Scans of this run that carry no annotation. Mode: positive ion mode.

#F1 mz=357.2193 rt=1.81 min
strong (>30%): 357.224
weak (<5%): 110.066 113.093 150.095 156.072 170.093 181.065 214.156 220.139 240.229 241.172 241.227 282.078 285.159 299.141 315.101 339.181 339.219 341.228 342.052

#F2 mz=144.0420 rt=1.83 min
strong (>30%): 144.043
medium (5-30%): 58.063
weak (<5%): 58.995 85.007 127.052

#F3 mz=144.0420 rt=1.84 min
strong (>30%): 63.022 89.037
medium (5-30%): 65.038 77.035 90.030 90.043 115.052 117.057 126.040 129.069
weak (<5%): 58.059 75.018

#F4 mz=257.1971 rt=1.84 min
strong (>30%): 257.197
medium (5-30%): 91.054 105.065 140.065 153.070 167.155 172.950 173.954 174.092 174.130 178.093 185.129 192.124 196.103 197.055 200.075 217.156 230.006 231.016 232.016 233.276 239.053 240.262
weak (<5%): 95.085 174.951 203.108 207.107 218.115 242.142 245.077

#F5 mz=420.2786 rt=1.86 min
strong (>30%): 250.144 274.148 287.152 292.156 305.140 420.278
medium (5-30%): 158.061 185.102 195.093 239.137 250.159 257.203 293.166 299.135 306.203 309.078 354.132 377.142 392.169 393.087
weak (<5%): 281.181

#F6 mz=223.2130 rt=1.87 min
strong (>30%): 223.214
medium (5-30%): 71.083 88.017 96.077 135.088 147.114 153.132 159.111 163.108 169.084 178.085 197.064
weak (<5%): 105.034 150.066 183.984 205.264 206.126 207.035

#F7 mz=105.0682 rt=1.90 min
strong (>30%): 105.066
medium (5-30%): 77.035 79.050 103.049
weak (<5%): 51.019 51.983 66.038 70.935 78.038 79.939 80.042 80.057 80.960

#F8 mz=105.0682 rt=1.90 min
strong (>30%): 77.036 79.050
medium (5-30%): 51.020 55.013 103.050 105.068
weak (<5%): 78.039 92.043

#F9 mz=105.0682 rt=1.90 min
strong (>30%): 51.020 77.034
medium (5-30%): 50.011 52.021 64.026 65.033 78.044 79.049
weak (<5%): 53.037 53.936 62.012

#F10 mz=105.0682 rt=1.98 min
strong (>30%): 77.026 79.042 103.041
medium (5-30%): 78.030 102.934
weak (<5%): 102.027

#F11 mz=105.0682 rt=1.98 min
strong (>30%): 77.026
medium (5-30%): 51.013 65.025 78.028 79.042 103.040
weak (<5%): 52.985 79.949

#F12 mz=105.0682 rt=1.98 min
strong (>30%): 51.011
medium (5-30%): 50.003 52.017 53.027 63.014 64.012 65.027 77.026

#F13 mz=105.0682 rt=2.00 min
strong (>30%): 77.026 79.043 80.044 103.041
medium (5-30%): 51.010 78.029 92.044

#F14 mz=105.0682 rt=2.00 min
strong (>30%): 77.026
medium (5-30%): 51.013 65.029 67.038 78.029 79.042 91.042 103.040
weak (<5%): 66.033

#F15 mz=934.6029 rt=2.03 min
strong (>30%): 934.614
weak (<5%): 424.183 660.892 723.051 801.571 831.664 838.358 879.468 906.600

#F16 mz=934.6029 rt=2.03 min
strong (>30%): 934.611
weak (<5%): 244.069 295.168 360.978 380.153 465.084 589.400 637.400 726.448 793.542 870.906 882.609 906.610

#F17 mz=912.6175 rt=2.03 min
strong (>30%): 912.627
weak (<5%): 86.092 519.293 547.999 565.209 615.402 671.457 783.571 796.566 870.264

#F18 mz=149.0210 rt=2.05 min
strong (>30%): 65.055 93.054
medium (5-30%): 69.086 92.083 108.074 121.047 121.110 122.105 133.071
weak (<5%): 57.049

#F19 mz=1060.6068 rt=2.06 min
strong (>30%): 1060.612
weak (<5%): 988.581

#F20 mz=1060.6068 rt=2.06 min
strong (>30%): 1060.611
weak (<5%): 476.056 501.737 733.455 1015.571 1019.210 1028.147

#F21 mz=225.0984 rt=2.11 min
strong (>30%): 115.056 140.051 169.077 180.076 182.079 205.075 206.084
medium (5-30%): 61.011 65.038 77.036 108.079 128.061 141.974 142.058 149.064 152.065 153.063 154.062 160.019 167.070 168.072 170.066 170.088 176.057 178.067 179.057 184.092 184.113 186.125 195.090 197.113 199.079 207.084 225.101
weak (<5%): 55.934 127.053

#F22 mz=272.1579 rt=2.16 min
strong (>30%): 272.162
medium (5-30%): 164.149 212.236 216.093 229.051 230.091 240.015 246.178
weak (<5%): 98.962 115.073 177.127

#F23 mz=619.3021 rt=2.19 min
strong (>30%): 619.309
medium (5-30%): 371.154
weak (<5%): 154.061 155.084 222.112 497.148 499.348 501.168 582.388 600.787 604.303 612.902 615.451 615.571 615.747

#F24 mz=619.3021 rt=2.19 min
strong (>30%): 619.309
medium (5-30%): 117.088 142.934
weak (<5%): 149.127 154.078 262.111 295.089 352.141 357.141 371.229 383.155 385.284 390.192 408.171 455.326 499.340 500.356 539.341 589.427 616.030

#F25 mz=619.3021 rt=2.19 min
strong (>30%): 499.359 619.309
medium (5-30%): 59.051 107.080 154.078 165.048 220.128 239.079 287.236 500.363 501.361
weak (<5%): 135.114 139.035 142.934 159.044 161.065 203.183 219.138 264.014 327.133 333.182 410.160 414.087 473.040 516.309 523.327 539.363

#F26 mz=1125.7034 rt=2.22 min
strong (>30%): 1125.714
weak (<5%): 495.315 583.616 709.412 1012.618 1060.849

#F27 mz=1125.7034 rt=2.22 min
strong (>30%): 1125.710
medium (5-30%): 156.102 201.121 243.125 845.454 998.556
weak (<5%): 215.134 392.252 415.092 494.323 583.334 681.373 686.437 844.466 1016.545 1096.496 1099.683 1108.702 1111.701 1118.579 1118.868 1119.620

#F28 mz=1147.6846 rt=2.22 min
strong (>30%): 1147.685
weak (<5%): 699.375 723.284 727.505 901.563 920.088 1130.674 1141.174 1141.863 1143.885

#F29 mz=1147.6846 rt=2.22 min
strong (>30%): 1147.690
medium (5-30%): 726.490 776.267 810.282 871.436 1129.581
weak (<5%): 479.279 554.306 707.386 847.332 925.122 1049.605 1095.627 1126.378 1133.373 1133.936 1140.839

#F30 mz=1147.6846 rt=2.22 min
strong (>30%): 1147.688
medium (5-30%): 517.286 687.364 732.426 1066.230
weak (<5%): 442.105 524.491 635.378 636.249 691.305 705.430 718.418 754.410 762.371 791.491 873.397 980.576 1034.572 1046.449 1096.635 1120.604 1130.665 1140.475 1144.143

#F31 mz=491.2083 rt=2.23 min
strong (>30%): 425.129 491.214
medium (5-30%): 120.079 137.130 251.174 296.135 301.184 333.168 346.214 357.149 375.204 394.213 407.133 424.222 426.125 435.144 435.162 436.166 465.270 467.274 475.329
weak (<5%): 160.032 296.220 321.182

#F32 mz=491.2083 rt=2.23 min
strong (>30%): 72.078 80.950 183.124 243.097 247.143 296.140 357.143 391.168 435.150
medium (5-30%): 99.045 146.992 171.150 199.077 219.142 232.123 260.174 272.008 295.084 295.143 299.171 301.184 305.949 319.082 346.204 355.119 358.149 359.234 363.143 367.027 392.169 397.308 425.125 436.158 475.254
weak (<5%): 340.290 391.252

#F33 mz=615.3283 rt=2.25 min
strong (>30%): 299.213 339.165 435.283 453.276 485.949
medium (5-30%): 301.214 453.299 613.767

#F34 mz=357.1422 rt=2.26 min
strong (>30%): 57.032 81.038 118.064 119.088 161.128 185.114 207.187 310.992
medium (5-30%): 159.118 258.137 329.044 342.188

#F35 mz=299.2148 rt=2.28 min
strong (>30%): 299.216
medium (5-30%): 81.071 109.099 159.115 285.133
weak (<5%): 93.068 123.116 171.109 239.246 283.131

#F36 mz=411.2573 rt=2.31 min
strong (>30%): 411.259
medium (5-30%): 299.165

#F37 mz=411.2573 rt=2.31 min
strong (>30%): 57.031 109.097 411.260
medium (5-30%): 273.179 328.215 384.191
weak (<5%): 279.158

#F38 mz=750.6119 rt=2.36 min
strong (>30%): 750.615
medium (5-30%): 91.051 148.036 150.066 203.184 247.234 315.212 328.222 394.261 402.279 476.340 706.432
weak (<5%): 95.083 177.165 190.079 327.315 354.234 401.288 423.395 466.352 477.426 479.362 531.267 617.507 735.479

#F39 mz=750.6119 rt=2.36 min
strong (>30%): 150.055 750.615
medium (5-30%): 96.087 134.058 136.116 145.099 149.133 177.160 190.084 191.178 215.174 406.268 408.285 572.431
weak (<5%): 87.044 104.143 217.192 231.211 269.225 272.161 410.490 421.371 422.295 444.309 450.347 492.355 505.383 506.389 525.379 546.427 602.867 613.496 654.520 655.537 733.623 748.126

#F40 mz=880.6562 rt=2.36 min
strong (>30%): 880.660
medium (5-30%): 473.177 485.279 658.336 735.929 826.612
weak (<5%): 875.595

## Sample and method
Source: Antarctic bacteria
Mass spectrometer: Agilent QTOF
Sample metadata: treatment: sodium nitroprusside (SNP); medium: YES
Dataset: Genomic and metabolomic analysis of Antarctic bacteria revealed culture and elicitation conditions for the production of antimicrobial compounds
